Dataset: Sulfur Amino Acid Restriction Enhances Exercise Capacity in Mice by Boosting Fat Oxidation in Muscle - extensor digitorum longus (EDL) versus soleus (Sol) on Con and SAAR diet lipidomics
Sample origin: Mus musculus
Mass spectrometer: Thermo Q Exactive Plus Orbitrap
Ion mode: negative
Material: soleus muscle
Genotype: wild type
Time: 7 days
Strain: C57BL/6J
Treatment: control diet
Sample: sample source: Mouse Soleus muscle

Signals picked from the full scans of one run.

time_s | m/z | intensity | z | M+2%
1048 | 911.819 | 1.1e5 | - | -
1050 | 771.980 | 1.2e5 | - | -
1050 | 956.728 | 1.2e5 | - | -
1050 | 752.678 | 1.1e5 | - | -
1050 | 710.315 | 1.1e5 | - | -
1051 | 577.593 | 7.4e5 | 1 | -
1051 | 808.613 | 4.3e5 | - | -
1051 | 708.049 | 2.4e5 | - | -
1051 | 904.873 | 1.7e5 | - | -
1051 | 960.806 | 1.4e5 | 1 | -
1051 | 777.622 | 1.1e5 | - | -
1051 | 808.424 | 1.1e5 | - | -
1053 | 692.657 | 7.4e5 | 1 | 11
1053 | 734.669 | 3.5e5 | - | -
1053 | 735.398 | 1.6e5 | - | -
1053 | 974.819 | 1.5e5 | 1 | -
1053 | 932.904 | 1.5e5 | - | -
1053 | 790.615 | 1.1e5 | - | -
1054 | 831.817 | 3.1e5 | 1 | -
1054 | 659.539 | 1.2e5 | - | -
1054 | 811.621 | 1.2e5 | - | -
1055 | 903.729 | 3.1e5 | - | -
1055 | 954.749 | 1.7e5 | - | -
1055 | 564.581 | 1.6e5 | - | -
1055 | 773.671 | 1.5e5 | - | -
1055 | 474.286 | 1.1e5 | - | -
1057 | 725.493 | 2.1e5 | - | -
1057 | 760.279 | 1.7e5 | 1 | -
1058 | 822.642 | 3.4e5 | - | -
1058 | 696.633 | 1.7e5 | - | -
1058 | 749.493 | 1.6e5 | 2 | -
1060 | 832.480 | 8.1e5 | 1 | 14
1060 | 477.468 | 6.4e5 | 1 | -
1060 | 787.658 | 5.3e5 | 1 | 18
1060 | 871.849 | 1.5e5 | - | -
1061 | 879.729 | 3.5e5 | 1 | -
1061 | 563.577 | 3.2e5 | - | -
1061 | 905.704 | 1.9e5 | 1 | -
1061 | 780.709 | 1.7e5 | - | -
1061 | 751.693 | 1.5e5 | - | -
1061 | 759.959 | 1.3e5 | - | -
1062 | 757.611 | 4.6e5 | - | -
1062 | 754.694 | 4.5e5 | 1 | -
1062 | 993.740 | 3.3e5 | 1 | -
1062 | 871.681 | 1.3e5 | - | -
1062 | 784.704 | 1.2e5 | - | -
1062 | 855.686 | 1.1e5 | - | -
1062 | 763.511 | 1.1e5 | - | -
1064 | 771.662 | 8.8e5 | 1 | -
1064 | 895.724 | 5.7e5 | 1 | -
1064 | 929.745 | 5.5e5 | 1 | -
1064 | 712.675 | 1.7e5 | - | -
1064 | 725.997 | 1.5e5 | - | -
1064 | 730.647 | 1.2e5 | - | -
1065 | 680.659 | 3.6e5 | - | -
1065 | 933.739 | 3.6e5 | - | -
1065 | 957.738 | 2.6e5 | 1 | -
1065 | 864.804 | 2.1e5 | 1 | -
1065 | 837.785 | 1.4e5 | - | -
1065 | 752.677 | 1.1e5 | - | -
1065 | 243.087 | 1.1e5 | - | -
1066 | 801.807 | 6.5e5 | 1 | 23
1066 | 266.151 | 2.0e5 | - | -
1066 | 762.510 | 1.7e5 | - | -
1066 | 298.943 | 1.2e5 | - | -
1068 | 591.609 | 5.5e5 | 1 | -
1068 | 707.668 | 4.0e5 | - | -
1068 | 726.561 | 4.0e5 | 1 | -
1068 | 698.626 | 2.1e5 | - | -
1068 | 922.401 | 2.0e5 | 1 | -
1068 | 725.642 | 1.7e5 | - | -
1068 | 617.625 | 1.2e5 | - | -
1069 | 798.395 | 5.4e5 | 1 | 37
1069 | 639.631 | 2.1e5 | - | -
1069 | 662.642 | 1.3e5 | - | -
1071 | 905.745 | 5.5e5 | 1 | -
1071 | 955.761 | 4.8e5 | 1 | -
1071 | 881.701 | 2.0e5 | 1 | -
1072 | 787.791 | 1.2e5 | - | -
1073 | 959.754 | 4.4e5 | 1 | -
1073 | 640.633 | 1.1e5 | - | -
1075 | 997.765 | 5.5e5 | 1 | -
1075 | 995.749 | 3.1e5 | - | -
1075 | 907.716 | 2.7e5 | 1 | -
1075 | 776.437 | 1.4e5 | - | -
1075 | 625.614 | 1.4e5 | 1 | -
1075 | 708.674 | 1.3e5 | - | -
1075 | 758.941 | 1.3e5 | - | -
1075 | 551.338 | 1.2e5 | - | -
1075 | 794.727 | 1.1e5 | - | -
1076 | 760.299 | 2.2e5 | - | -
1076 | 798.720 | 1.8e5 | - | -
1078 | 934.739 | 3.0e5 | - | -
1078 | 768.710 | 2.3e5 | 1 | -
1078 | 777.617 | 1.2e5 | - | -
1079 | 779.593 | 2.5e5 | 1 | -
1079 | 991.764 | 2.2e5 | 1 | -
1079 | 491.484 | 1.6e5 | - | -
1080 | 694.673 | 6.5e5 | 1 | -
1080 | 763.636 | 1.6e5 | - | -
